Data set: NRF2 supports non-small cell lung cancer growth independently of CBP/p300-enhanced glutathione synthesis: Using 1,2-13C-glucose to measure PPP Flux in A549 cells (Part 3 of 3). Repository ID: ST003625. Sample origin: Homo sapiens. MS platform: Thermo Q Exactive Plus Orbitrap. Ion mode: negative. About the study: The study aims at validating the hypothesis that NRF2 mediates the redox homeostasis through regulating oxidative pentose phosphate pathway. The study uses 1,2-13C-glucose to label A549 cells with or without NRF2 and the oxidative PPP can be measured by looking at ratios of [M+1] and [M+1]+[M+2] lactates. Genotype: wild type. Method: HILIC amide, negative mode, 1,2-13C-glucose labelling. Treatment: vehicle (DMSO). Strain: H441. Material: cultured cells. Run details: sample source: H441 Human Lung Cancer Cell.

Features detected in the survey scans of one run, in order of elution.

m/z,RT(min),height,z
535.059,4.74,1.4e6,-
617.062,4.74,1.0e6,-
512.993,4.74,9.6e5,-
572.931,4.74,4.9e5,-
439.040,4.74,4.6e5,-
371.053,4.74,4.4e6,1
207.046,4.74,3.1e6,-
266.984,4.74,2.2e6,-
490.928,4.74,5.6e5,-
594.996,4.74,5.6e5,-
348.987,4.75,1.7e6,-
124.041,4.75,1.1e6,-
111.026,4.75,9.4e5,-
184.980,4.75,8.8e5,-
245.002,4.75,8.4e5,-
408.925,4.75,7.7e5,-
275.034,4.75,7.1e5,-
129.005,4.75,6.5e5,-
119.016,4.75,2.6e6,-
282.039,4.75,2.5e6,-
179.037,4.75,1.1e6,-
326.922,4.75,6.1e5,-
455.465,4.75,4.1e5,-
294.982,4.75,3.9e5,-
401.103,4.76,2.6e6,-
165.040,4.76,1.9e6,-
162.998,4.76,1.7e6,-
313.525,4.76,1.2e6,-
119.034,4.76,8.8e5,-
710.061,4.76,8.0e5,-
130.050,4.76,5.4e5,-
249.026,4.76,4.8e5,-
418.890,4.76,3.5e5,-
195.050,4.76,4.9e6,-
132.029,4.76,4.7e6,1
306.077,4.76,4.0e6,-
305.544,4.76,3.4e6,2
634.077,4.76,3.0e6,1
336.888,4.76,2.6e6,-
628.558,4.76,2.5e6,-
629.562,4.76,2.4e6,-
172.957,4.76,2.4e6,-
69.785,4.76,2.0e6,-
343.091,4.76,1.8e6,-
111.019,4.76,1.5e6,-
166.043,4.76,1.5e6,-
146.045,4.76,1.3e6,-
636.218,4.76,9.4e5,-
456.847,4.76,8.5e5,-
321.088,4.76,7.8e5,-
494.047,4.76,6.4e5,-
272.089,4.76,6.1e5,-
638.225,4.76,5.6e5,-
353.078,4.76,5.0e5,-
69.784,4.76,4.7e5,-
320.056,4.76,3.9e5,-
563.069,4.76,3.8e5,-
576.806,4.76,3.4e5,-
198.917,4.76,4.7e6,-
230.015,4.76,4.6e6,1
61.017,4.76,4.4e6,-
748.016,4.76,9.8e5,-
275.045,4.76,9.1e5,-
233.025,4.76,6.0e5,-
429.058,4.76,5.4e5,-
209.009,4.76,5.0e5,-
234.914,4.76,4.4e5,-
252.924,4.76,4.2e5,-
323.029,4.76,4.0e5,-
563.124,4.76,3.3e5,-
314.906,4.77,3.0e6,-
329.031,4.77,1.7e6,-
726.034,4.77,1.1e6,-
434.864,4.77,8.0e5,-
229.012,4.77,6.3e5,-
274.042,4.77,5.7e5,-
161.045,4.77,5.6e5,-
728.041,4.77,5.4e5,-
276.895,4.77,4.3e5,-
273.038,4.77,4.1e5,-
67.343,4.77,4.5e6,-
198.983,4.77,2.7e6,-
67.566,4.77,1.8e6,-
67.454,4.77,1.3e6,-
67.342,4.77,1.3e6,-
134.016,4.77,1.1e6,-
266.968,4.77,9.3e5,-
67.789,4.77,9.2e5,-
67.677,4.77,8.9e5,-
158.924,4.77,8.8e5,-
268.975,4.77,8.8e5,-
327.992,4.77,6.5e5,-
277.052,4.77,5.2e5,-
67.565,4.77,4.6e5,-
67.900,4.77,4.2e5,-
412.883,4.77,3.9e5,-
225.004,4.77,3.7e5,-
178.939,4.77,3.4e5,-
189.051,4.78,3.2e5,-
144.904,4.78,3.0e5,-
254.913,4.78,2.8e6,-
88.039,4.78,2.5e6,-
175.946,4.78,7.1e5,-
115.003,4.79,1.7e6,-
236.903,4.79,1.1e6,-
171.040,4.79,1.1e6,-
334.880,4.79,3.8e5,-
662.103,4.79,4.5e6,-
541.058,4.79,3.6e6,-
663.106,4.79,3.6e6,-
664.109,4.79,3.5e6,1
542.061,4.79,3.5e6,-
134.017,4.79,2.7e6,-
544.068,4.79,2.7e6,1
543.064,4.79,2.7e6,-
135.029,4.79,2.3e6,-
760.080,4.79,1.1e6,-
170.997,4.79,1.1e6,1
761.083,4.79,9.4e5,-
546.074,4.79,9.1e5,1
762.086,4.79,7.9e5,-
763.090,4.79,6.9e5,-
400.033,4.79,6.3e5,-
764.093,4.79,6.3e5,1
140.986,4.79,3.9e5,-
248.023,4.79,3.9e5,-
663.607,4.79,3.4e5,-
664.611,4.79,3.3e5,1
422.088,4.79,3.2e5,-
202.072,4.79,3.1e5,-
135.020,4.80,3.8e6,1
302.056,4.80,2.6e6,1
398.026,4.80,1.8e6,1
138.979,4.80,7.2e5,-
353.030,4.80,6.5e5,-
233.078,4.80,5.1e5,-
91.030,4.80,9.9e5,-
131.034,4.80,3.8e5,-
88.039,4.81,2.5e6,-
149.008,4.81,2.3e6,-
163.024,4.81,5.6e5,-
176.942,4.81,3.5e5,-
263.027,4.81,3.4e5,-
129.018,4.81,3.1e5,-
415.077,4.81,1.8e6,1
114.932,4.81,1.4e6,-
352.046,4.81,8.1e5,-
232.031,4.81,5.3e5,-
292.924,4.81,5.0e5,-
179.019,4.81,4.8e5,-
196.074,4.81,3.5e5,-
431.044,4.81,3.3e5,-
61.987,4.82,2.6e6,-
91.030,4.82,1.1e6,-
136.023,4.82,8.6e5,-
291.084,4.82,6.1e5,-
537.044,4.82,5.9e5,1
535.038,4.82,5.0e5,-
133.008,4.82,4.2e5,-
191.019,4.82,3.2e6,1
282.558,4.82,1.2e6,2
322.045,4.82,9.2e5,1
388.066,4.82,7.9e5,1
613.141,4.82,4.3e5,1
229.011,4.82,4.2e5,-
194.900,4.82,3.6e5,-
390.072,4.82,3.2e5,-
566.124,4.83,1.2e6,1
117.009,4.83,5.5e5,-
225.099,4.83,5.4e5,-
473.082,4.83,3.3e5,-
337.035,4.83,1.1e6,1
197.894,4.83,7.7e5,-
145.013,4.83,6.6e5,-
111.008,4.83,3.1e5,-
235.056,4.84,3.4e6,1
88.039,4.84,2.7e6,-
134.046,4.84,1.9e6,-
116.927,4.84,1.7e6,-
193.026,4.84,1.3e6,-
136.023,4.84,1.0e6,-
178.884,4.84,9.1e5,-
199.000,4.84,6.9e5,-
254.959,4.84,6.0e5,-
252.952,4.84,5.9e5,-
210.991,4.84,5.1e5,-
138.970,4.84,4.6e5,-
84.950,4.84,4.0e5,-
229.083,4.84,3.3e5,-
326.980,4.84,3.2e5,-
303.084,4.84,2.8e6,1
117.018,4.84,2.4e6,-
325.035,4.84,2.4e6,1
256.907,4.84,1.9e6,-
312.965,4.84,1.8e6,-
314.971,4.84,1.0e6,-
307.115,4.84,8.1e5,1
265.043,4.84,7.2e5,-
116.071,4.84,7.1e5,-
161.008,4.84,4.6e5,-
